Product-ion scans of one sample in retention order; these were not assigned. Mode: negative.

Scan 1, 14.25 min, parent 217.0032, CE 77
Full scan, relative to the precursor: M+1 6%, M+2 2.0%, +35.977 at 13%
strong (>30%): 59.014 174.993
medium (5-30%): 217.004 81.597 116.654 55.435

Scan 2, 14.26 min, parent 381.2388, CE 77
strong (>30%): 136.100 179.125
medium (5-30%): 162.099 168.896

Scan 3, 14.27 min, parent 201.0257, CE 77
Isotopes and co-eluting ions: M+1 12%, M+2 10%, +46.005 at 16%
strong (>30%): 59.014
medium (5-30%): 201.025 143.175 78.061

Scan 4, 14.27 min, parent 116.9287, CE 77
strong (>30%): 116.929 73.030 99.926
medium (5-30%): 73.025
weak (<5%): 43.982 91.064

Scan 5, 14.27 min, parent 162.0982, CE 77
strong (>30%): 42.018
medium (5-30%): 119.073 89.153

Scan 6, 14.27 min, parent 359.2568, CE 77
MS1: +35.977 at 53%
strong (>30%): 136.100 179.125 77.897 170.876

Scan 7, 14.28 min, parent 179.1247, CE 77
strong (>30%): 136.100
medium (5-30%): 179.125 42.018
weak (<5%): 162.098 119.073

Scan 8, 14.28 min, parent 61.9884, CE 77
strong (>30%): 61.988
medium (5-30%): 45.994

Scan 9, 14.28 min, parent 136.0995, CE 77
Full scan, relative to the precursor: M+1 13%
strong (>30%): 136.100
weak (<5%): 89.091 102.880

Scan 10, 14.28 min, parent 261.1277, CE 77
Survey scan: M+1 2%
strong (>30%): 136.100 179.125
medium (5-30%): 251.766
weak (<5%): 57.986

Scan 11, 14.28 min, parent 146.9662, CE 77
strong (>30%): 61.988
weak (<5%): 107.813 125.191

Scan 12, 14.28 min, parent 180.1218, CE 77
strong (>30%): 136.100 137.097
medium (5-30%): 45.910 142.173

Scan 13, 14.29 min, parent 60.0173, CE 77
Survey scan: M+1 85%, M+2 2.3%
strong (>30%): 60.017

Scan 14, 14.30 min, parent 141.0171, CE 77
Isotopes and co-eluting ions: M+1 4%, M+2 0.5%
strong (>30%): 59.014

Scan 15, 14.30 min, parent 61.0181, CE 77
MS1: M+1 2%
strong (>30%): 61.018

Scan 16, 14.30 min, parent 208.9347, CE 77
strong (>30%): 113.142 177.135 58.081 185.997

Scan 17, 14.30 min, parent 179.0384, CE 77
strong (>30%): 136.100
medium (5-30%): 42.018
weak (<5%): 162.098 119.073 136.072

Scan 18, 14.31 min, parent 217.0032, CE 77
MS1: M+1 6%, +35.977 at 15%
strong (>30%): 59.014
medium (5-30%): 174.993 217.002 98.993

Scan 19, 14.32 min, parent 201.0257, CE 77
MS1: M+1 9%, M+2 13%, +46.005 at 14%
strong (>30%): 59.014
medium (5-30%): 157.035 201.025 158.012

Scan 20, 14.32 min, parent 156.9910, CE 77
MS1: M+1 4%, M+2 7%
strong (>30%): 59.014
medium (5-30%): 96.011 55.966 121.869

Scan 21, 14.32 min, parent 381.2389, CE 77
strong (>30%): 136.099 179.125
medium (5-30%): 78.959 79.079

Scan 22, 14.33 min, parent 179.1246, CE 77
strong (>30%): 136.100
medium (5-30%): 179.125 42.018
weak (<5%): 162.098 119.073 136.072

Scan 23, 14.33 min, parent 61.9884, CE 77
strong (>30%): 61.988
medium (5-30%): 45.994

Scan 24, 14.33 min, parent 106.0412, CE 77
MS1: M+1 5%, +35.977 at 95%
strong (>30%): 106.041
medium (5-30%): 41.015

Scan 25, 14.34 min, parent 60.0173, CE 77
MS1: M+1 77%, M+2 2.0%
strong (>30%): 60.017
weak (<5%): 59.014

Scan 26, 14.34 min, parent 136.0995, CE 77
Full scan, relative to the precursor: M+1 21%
strong (>30%): 136.100
weak (<5%): 62.578 47.559 50.381

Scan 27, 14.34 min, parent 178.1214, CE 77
strong (>30%): 135.096
medium (5-30%): 136.100 42.018 43.943 40.953 95.961

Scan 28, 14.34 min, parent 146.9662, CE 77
strong (>30%): 61.988
weak (<5%): 45.994 69.478 131.295 53.182 79.964 79.867

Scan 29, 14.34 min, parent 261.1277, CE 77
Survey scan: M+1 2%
strong (>30%): 136.100 179.124
medium (5-30%): 57.040 91.935 117.136 109.843

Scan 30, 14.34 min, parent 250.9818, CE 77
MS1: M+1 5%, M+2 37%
strong (>30%): 210.778 82.953 81.258 102.803 58.927 77.853

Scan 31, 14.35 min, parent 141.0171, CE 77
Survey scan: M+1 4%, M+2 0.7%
strong (>30%): 59.014

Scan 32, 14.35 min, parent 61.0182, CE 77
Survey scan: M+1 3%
strong (>30%): 61.018
weak (<5%): 58.911

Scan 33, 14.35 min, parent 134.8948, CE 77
strong (>30%): 134.895
medium (5-30%): 99.926
weak (<5%): 48.016

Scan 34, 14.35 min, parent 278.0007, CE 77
strong (>30%): 88.068 83.630

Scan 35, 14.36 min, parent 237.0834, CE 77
strong (>30%): 116.929 136.100 99.926
medium (5-30%): 179.126 182.951 87.924

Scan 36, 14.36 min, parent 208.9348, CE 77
strong (>30%): 90.004 74.104 189.041 133.040

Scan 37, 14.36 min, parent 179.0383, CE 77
strong (>30%): 136.100
medium (5-30%): 42.018
weak (<5%): 162.098 119.073 136.072

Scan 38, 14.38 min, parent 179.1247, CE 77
strong (>30%): 136.100
medium (5-30%): 179.125
weak (<5%): 42.018 162.098 119.073

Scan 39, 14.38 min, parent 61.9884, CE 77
strong (>30%): 61.988
medium (5-30%): 45.994

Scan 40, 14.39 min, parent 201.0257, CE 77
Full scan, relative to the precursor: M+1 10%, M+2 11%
strong (>30%): 59.014
medium (5-30%): 82.894
weak (<5%): 107.597

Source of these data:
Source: Escherichia coli
Instrument: Thermo Orbitrap Exploris 240
Time: 0 h
Strain: clinical isolate
Material: bacterial cell pellet
Dose: 4x MIC
Project: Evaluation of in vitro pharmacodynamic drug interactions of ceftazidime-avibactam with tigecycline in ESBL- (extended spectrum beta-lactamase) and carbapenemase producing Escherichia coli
